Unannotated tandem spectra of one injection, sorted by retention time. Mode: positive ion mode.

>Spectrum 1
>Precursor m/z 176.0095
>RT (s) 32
m/z	rel. int. %
76.9992	10
78.9796	4
85.9199	4
86.0024	35
86.9929	8
95.0090	100
95.9999	11
99.0066	4
103.8502	5
104.0124	12
104.9899	4
116.0055	39
125.0119	8
136.9583	3
146.0062	7
$$$$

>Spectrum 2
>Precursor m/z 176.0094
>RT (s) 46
m/z	rel. int. %
69.9852	5
77.0002	11
77.9850	8
79.0181	4
86.0045	50
87.0019	9
87.0906	6
95.0089	100
95.0317	5
95.9947	7
96.0553	4
102.9550	4
104.0141	50
116.0071	26
117.9948	4
118.9515	4
125.0117	7
146.0087	6
146.0962	8
153.1547	5
156.9863	4
$$$$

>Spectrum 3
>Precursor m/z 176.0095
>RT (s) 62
m/z	rel. int. %
72.9833	4
75.0459	5
77.9873	4
85.9798	5
86.0032	37
86.9914	13
95.0094	100
99.0045	4
104.0137	52
109.9919	3
116.0059	27
120.9609	4
137.0011	3
146.0075	8
$$$$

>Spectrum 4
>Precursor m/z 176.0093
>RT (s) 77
m/z	rel. int. %
71.0073	6
76.9983	10
77.9942	8
86.0034	86
86.9945	30
95.0091	100
95.9994	14
103.9779	9
104.0152	37
107.0002	6
108.8594	5
109.9874	6
116.0072	56
116.1483	5
117.0030	7
125.0082	11
134.8615	6
146.0031	8
$$$$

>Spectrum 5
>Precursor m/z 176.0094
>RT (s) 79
m/z	rel. int. %
76.9979	7
77.9872	16
86.0026	27
86.9931	10
87.9957	14
89.9887	4
90.9064	5
95.0096	100
96.0062	16
97.0068	7
98.9828	4
104.0138	15
107.0002	4
107.9878	4
108.9970	7
116.0066	31
125.0121	4
146.0058	10
$$$$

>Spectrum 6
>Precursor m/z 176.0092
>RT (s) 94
m/z	rel. int. %
76.9980	16
77.9879	5
86.0043	21
86.9908	10
87.0088	6
95.0095	100
104.0152	32
116.0062	24
125.0089	3
146.0088	4
$$$$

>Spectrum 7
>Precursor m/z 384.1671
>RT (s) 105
m/z	rel. int. %
71.0509	5
107.0507	4
115.0507	6
117.0537	4
122.0590	5
132.0829	6
134.0673	4
142.0650	8
146.0602	26
159.0654	8
160.0760	88
161.0785	3
171.0571	4
175.0871	3
178.0821	7
188.0704	100
189.0778	5
190.0901	5
206.0811	3
220.0978	54
352.1370	5
$$$$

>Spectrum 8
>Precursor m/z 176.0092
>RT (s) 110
m/z	rel. int. %
76.9987	24
86.0036	55
86.9932	15
90.0060	4
95.0093	100
95.0305	6
95.9969	5
97.9952	4
104.0135	29
106.9989	7
108.9831	5
116.0061	41
117.0049	7
118.9901	5
133.0523	3
146.0049	4
$$$$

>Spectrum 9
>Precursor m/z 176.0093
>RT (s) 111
m/z	rel. int. %
76.9999	8
77.9887	13
86.0036	25
86.9911	4
95.0091	100
95.9984	11
97.0059	5
97.9914	6
104.0146	46
107.0132	3
107.9899	4
109.9866	5
116.0068	33
116.9947	3
118.9933	5
125.0085	8
136.9717	4
137.0067	10
146.0079	4
$$$$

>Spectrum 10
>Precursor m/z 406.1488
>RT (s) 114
m/z	rel. int. %
71.0497	3
122.0574	6
123.0619	6
134.0547	3
146.0590	19
147.0639	8
160.0748	70
161.0154	4
161.0782	16
162.0829	4
188.0701	43
189.0720	4
190.0821	6
220.0957	93
221.1013	5
242.0791	30
243.0834	3
260.0939	5
406.1493	100
$$$$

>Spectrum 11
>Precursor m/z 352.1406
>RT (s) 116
m/z	rel. int. %
74.0964	7
105.0423	7
107.0478	11
107.0887	7
117.0530	7
122.0584	4
132.0813	19
134.0566	5
143.0693	8
146.0545	11
147.0628	4
159.0447	9
159.0796	6
160.0744	47
161.0694	7
170.0495	8
176.9837	6
178.0810	6
188.0699	100
189.0702	5
206.0791	4
212.1088	5
231.0311	6
244.1351	6
352.1362	3
$$$$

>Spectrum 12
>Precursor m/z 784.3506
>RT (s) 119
m/z	rel. int. %
74.9239	8
129.0549	9
131.0648	11
147.0696	12
160.0750	20
164.0801	11
177.1679	10
188.0739	100
220.0921	16
221.0888	16
223.1101	8
224.0845	8
241.0938	9
247.0460	8
279.0437	8
287.1310	8
288.0539	9
303.1301	12
307.1183	10
317.0709	12
321.0858	8
352.1383	26
353.1424	20
363.0766	14
365.0740	9
384.1640	12
423.1500	10
632.1944	8
$$$$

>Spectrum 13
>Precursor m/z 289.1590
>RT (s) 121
m/z	rel. int. %
70.0645	14
79.0204	6
86.0977	5
98.0578	4
138.1286	10
154.0719	6
183.1508	11
211.1435	100
212.1462	5
$$$$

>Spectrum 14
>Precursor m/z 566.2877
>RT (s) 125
m/z	rel. int. %
70.0674	5
104.9265	3
107.0449	3
123.0417	3
131.0513	8
153.1322	5
163.0401	8
165.0569	6
166.0851	6
175.0775	3
180.9984	4
181.0459	5
183.0653	6
193.0454	6
212.0723	4
221.0952	6
253.0880	3
263.0439	5
289.0709	3
290.1072	4
307.0371	7
325.0968	5
329.3911	5
375.1038	4
376.1540	4
451.0888	8
476.1239	4
566.2885	100
$$$$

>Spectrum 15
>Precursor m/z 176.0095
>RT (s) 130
m/z	rel. int. %
73.9840	8
77.9882	19
82.9722	13
86.0048	55
86.0614	11
86.9904	34
90.9840	6
95.0094	100
96.0005	12
102.9499	7
104.0145	55
107.0025	6
116.0049	41
116.9866	4
118.0028	7
120.0034	5
125.0119	23
126.0066	8
136.9581	4
137.0017	7
146.0067	16
152.9934	4
155.9402	6
170.9996	6
$$$$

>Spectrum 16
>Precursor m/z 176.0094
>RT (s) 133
m/z	rel. int. %
76.9975	8
85.9369	6
86.0048	47
86.9928	17
87.9895	6
94.8610	7
95.0088	100
97.9961	10
99.0038	9
103.9980	6
104.0151	15
109.9876	6
116.0068	44
120.0028	6
125.0092	14
146.0096	13
$$$$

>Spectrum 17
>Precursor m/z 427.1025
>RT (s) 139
m/z	rel. int. %
97.0304	12
97.0630	5
98.9777	7
110.9765	8
111.0423	6
116.9915	7
125.0033	5
134.1016	6
148.0267	5
152.9853	12
153.0537	18
157.0269	5
171.0645	7
179.0231	10
181.0498	100
182.0517	6
185.0781	16
204.0239	6
248.0155	5
287.0655	5
291.0380	7
301.0937	8
337.0597	9
349.0482	7
349.0839	13
358.0878	19
403.0486	6
403.0919	19
$$$$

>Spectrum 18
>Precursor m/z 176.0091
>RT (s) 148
m/z	rel. int. %
76.9980	15
77.9858	4
86.0020	25
86.9912	11
88.9927	4
95.0084	100
99.0044	3
103.9941	3
104.0143	38
106.9977	6
107.9953	4
116.0029	10
117.9974	4
118.9488	5
125.0112	4
$$$$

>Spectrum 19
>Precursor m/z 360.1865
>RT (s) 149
m/z	rel. int. %
79.0231	6
96.0443	79
107.0485	4
107.0855	7
114.0547	19
119.0846	4
123.0784	7
131.0855	6
138.0573	6
147.1173	5
149.0605	6
156.0631	50
159.1169	6
162.0885	9
182.0262	6
193.1363	4
195.0536	5
219.1395	4
231.0425	4
236.8603	6
246.1554	7
247.1363	4
251.1055	5
264.1556	11
265.1424	9
281.0639	5
282.1710	100
283.1710	20
$$$$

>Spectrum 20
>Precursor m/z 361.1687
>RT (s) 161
m/z	rel. int. %
79.0193	51
79.0511	9
92.9469	12
95.0845	12
96.0416	11
105.0698	8
109.0653	16
119.0856	22
125.0961	17
128.0630	11
129.0684	9
131.0822	14
133.1028	17
143.0874	12
145.0660	8
145.1024	26
157.0986	8
169.0728	11
183.1163	10
186.1023	9
187.1178	24
201.1360	17
219.1407	19
229.1192	12
247.1304	79
259.1445	11
265.0792	8
265.1467	100
$$$$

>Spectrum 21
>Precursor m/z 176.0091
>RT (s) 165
m/z	rel. int. %
71.0063	3
77.9881	4
86.0038	17
86.9924	20
94.9744	6
95.0089	100
96.0007	20
97.0090	6
100.9857	7
104.0158	42
107.0007	12
116.0059	31
117.9969	8
125.0136	17
137.0019	4
146.0080	3
$$$$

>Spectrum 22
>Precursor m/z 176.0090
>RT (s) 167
m/z	rel. int. %
76.9981	7
86.0035	25
86.9940	10
95.0092	100
95.9995	5
104.0131	12
105.0161	6
107.0012	9
116.0040	17
125.0106	5
$$$$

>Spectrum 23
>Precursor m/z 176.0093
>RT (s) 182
m/z	rel. int. %
76.9968	8
77.9867	13
86.0031	65
86.9911	14
95.0098	100
96.0084	22
104.0143	58
106.9994	4
107.1221	4
109.9886	3
112.0232	4
116.0060	39
125.0126	6
136.9984	3
137.1447	5
146.0103	6
$$$$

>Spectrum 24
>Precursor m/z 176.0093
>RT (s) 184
m/z	rel. int. %
77.9880	7
85.9763	3
86.0030	39
86.9938	11
89.9810	3
95.0081	100
97.0043	3
102.9546	5
104.0122	18
106.9999	6
116.0043	25
118.9984	4
119.9166	4
134.9812	4
137.0029	6
145.9937	4
$$$$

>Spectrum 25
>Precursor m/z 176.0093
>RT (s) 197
m/z	rel. int. %
72.9894	3
76.9977	14
86.0035	41
86.9932	7
95.0083	100
104.0137	27
116.0050	30
146.0056	4
$$$$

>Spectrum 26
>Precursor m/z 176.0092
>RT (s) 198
m/z	rel. int. %
72.9904	4
86.0023	39
86.9908	11
87.9978	6
94.9847	4
95.0094	100
96.0053	6
104.0147	27
105.0122	4
107.0004	4
116.0054	35
146.0083	7
$$$$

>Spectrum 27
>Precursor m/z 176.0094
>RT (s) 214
m/z	rel. int. %
73.9841	5
86.0036	56
86.9921	8
89.9854	4
94.9784	4
95.0093	100
96.0019	8
96.9928	4
97.9926	4
104.0141	30
107.0076	6
108.0064	4
110.9976	4
116.0049	32
$$$$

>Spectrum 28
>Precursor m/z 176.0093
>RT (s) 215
m/z	rel. int. %
76.9979	15
77.9896	6
86.0039	44
86.9925	9
87.0089	8
94.9409	5
95.0091	100
96.0067	10
97.9983	4
104.0151	43
107.0005	5
111.8788	4
116.0078	12
116.9924	8
118.9442	5
125.0060	5
146.0091	8
160.0235	5
$$$$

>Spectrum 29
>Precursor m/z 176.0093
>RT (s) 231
m/z	rel. int. %
74.9725	11
76.9991	24
77.9884	7
86.0019	15
95.0082	100
104.0114	12
104.1398	5
107.0191	10
116.0038	28
120.0019	14
125.0083	13
126.0090	18
$$$$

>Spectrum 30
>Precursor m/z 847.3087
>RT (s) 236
m/z	rel. int. %
371.0909	4
425.1365	100
426.1403	29
427.1513	16
$$$$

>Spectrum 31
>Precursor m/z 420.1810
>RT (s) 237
m/z	rel. int. %
79.0543	15
107.0486	100
131.0481	12
141.0704	12
145.0625	10
169.0648	38
171.0422	23
211.1135	9
219.0637	22
225.0601	10
231.0876	11
253.0412	8
263.0677	8
265.0470	17
275.1274	92
279.1106	8
289.0837	10
293.0452	41
301.1044	13
307.0930	36
311.0539	16
319.0971	17
347.0943	48
349.1012	25
362.1466	9
363.1590	40
403.1540	50
404.1518	10
$$$$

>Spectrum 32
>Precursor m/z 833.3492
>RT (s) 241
m/z	rel. int. %
188.0708	3
230.1170	5
260.7424	4
281.0811	11
296.1018	6
321.1136	3
329.0908	3
362.1242	3
411.1797	71
412.1862	16
417.1773	13
417.3768	3
418.1700	8
427.1466	6
438.8522	4
445.1627	100
446.1633	27
$$$$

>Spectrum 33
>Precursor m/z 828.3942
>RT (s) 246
m/z	rel. int. %
107.0471	32
231.0597	5
275.1271	56
276.1290	16
287.1271	32
288.1308	11
301.1061	6
308.7570	3
329.0975	7
329.1766	100
330.1746	6
363.1574	22
364.1632	8
371.1882	52
372.1892	11
389.0900	3
389.1964	76
390.2038	11
403.1549	11
405.1684	15
406.1786	3
417.1755	4
418.1658	4
423.1784	68
424.1795	5
439.1504	85
440.1628	22
441.1603	3
$$$$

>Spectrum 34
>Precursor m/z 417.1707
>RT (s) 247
m/z	rel. int. %
123.0798	6
171.0477	8
174.0322	7
215.0828	14
228.1009	6
232.0870	6
245.0918	10
263.0728	10
276.0816	8
277.0929	7
289.0853	13
291.1048	11
293.0430	8
303.0677	9
307.0655	6
313.0532	6
314.1246	14
317.0814	7
329.1236	6
331.0592	22
349.0746	8
361.1071	100
362.1122	13
369.0930	9
375.1212	6
387.1205	9
389.1633	9
417.1702	69
$$$$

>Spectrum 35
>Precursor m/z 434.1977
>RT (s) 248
m/z	rel. int. %
81.8818	5
97.0314	5
126.0542	6
191.0700	5
202.0805	6
239.0338	5
273.0916	7
286.0661	4
302.0839	6
307.0521	4
311.0571	5
315.0972	5
318.0927	12
321.1136	6
329.0758	8
331.0622	15
331.0962	6
341.1169	6
345.0707	5
346.0894	5
349.0790	7
361.0107	5
361.1089	57
362.1179	14
386.1512	6
417.1215	6
417.1695	100
418.1731	18
$$$$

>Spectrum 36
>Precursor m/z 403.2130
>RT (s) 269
m/z	rel. int. %
81.0670	4
87.0802	4
145.0688	5
177.0054	5
189.0159	8
189.0536	4
203.1066	4
205.0849	3
207.0289	4
231.0645	31
232.0661	5
245.0877	4
249.0345	4
249.0698	6
250.0799	5
255.0995	4
273.1142	18
287.1276	32
288.1411	4
291.0719	4
329.1777	100
330.1671	7
335.2693	5
349.1286	6
371.1813	17
372.1908	10
372.3396	6
403.2185	9
$$$$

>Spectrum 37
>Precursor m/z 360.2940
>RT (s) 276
m/z	rel. int. %
79.0201	100
81.0090	4
95.0862	6
97.0640	6
97.1011	6
111.1138	7
137.1306	5
139.1104	7
149.1321	3
151.1473	5
166.9372	4
185.1738	4
195.1714	5
202.0500	6
247.2429	15
248.2372	3
264.2715	3
265.2536	8
282.2793	44
283.2833	5
$$$$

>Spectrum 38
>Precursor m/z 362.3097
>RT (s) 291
m/z	rel. int. %
79.0213	29
88.0760	4
284.2951	100
285.2997	15
$$$$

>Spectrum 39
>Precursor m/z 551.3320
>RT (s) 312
m/z	rel. int. %
79.0219	8
147.1176	6
148.1215	4
173.0360	3
229.0955	4
249.0661	39
250.0731	12
305.1296	75
306.1337	12
330.1728	4
361.1406	10
361.1927	100
362.1927	5
417.2574	48
418.2676	4
473.3168	73
474.3074	6
$$$$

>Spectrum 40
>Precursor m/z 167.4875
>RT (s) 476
m/z	rel. int. %
83.9872	13
91.9843	20
92.9469	10
93.0171	11
100.0011	100
101.9978	70
104.9627	8
108.0169	57
109.0032	9
111.0019	26
111.9779	5
120.0037	8
120.9799	15
123.9877	8
129.0134	12
131.0116	9
137.0123	7
137.9125	6
138.9157	6
138.9902	11
139.0156	16
151.9989	12
155.9560	6
157.0149	9
160.9336	8
$$$$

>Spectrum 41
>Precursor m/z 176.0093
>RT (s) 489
m/z	rel. int. %
76.9989	17
78.0011	7
78.0148	5
86.0030	64
86.9901	5
95.0085	100
96.0070	17
97.0026	16
104.0143	55
107.0013	8
113.0211	7
116.0052	39
117.9933	5
118.9905	4
125.0104	5
134.9707	8
137.0019	6
138.0035	3
146.0062	15
$$$$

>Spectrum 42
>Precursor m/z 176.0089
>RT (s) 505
m/z	rel. int. %
76.9968	14
77.9884	6
86.0034	85
86.9944	15
87.9965	9
90.0018	7
90.9275	6
95.0084	100
95.1220	10
96.0008	12
104.0129	12
105.0131	13
106.9988	20
116.0061	20
125.0101	13
137.9978	5
139.8795	6
146.0092	12
152.9894	5
$$$$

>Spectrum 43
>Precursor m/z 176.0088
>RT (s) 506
m/z	rel. int. %
76.9986	23
78.0111	5
86.0030	28
86.9946	15
87.9942	5
95.0084	100
95.9985	12
99.0037	5
100.0638	6
103.9931	4
104.0147	19
105.0123	5
107.9912	15
108.0150	14
109.9816	6
116.0057	24
118.9921	8
125.0119	9
125.1442	7
129.0110	15
146.0090	15
$$$$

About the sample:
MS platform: Maxis II HD Bruker q-TOF
Run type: standard
Project: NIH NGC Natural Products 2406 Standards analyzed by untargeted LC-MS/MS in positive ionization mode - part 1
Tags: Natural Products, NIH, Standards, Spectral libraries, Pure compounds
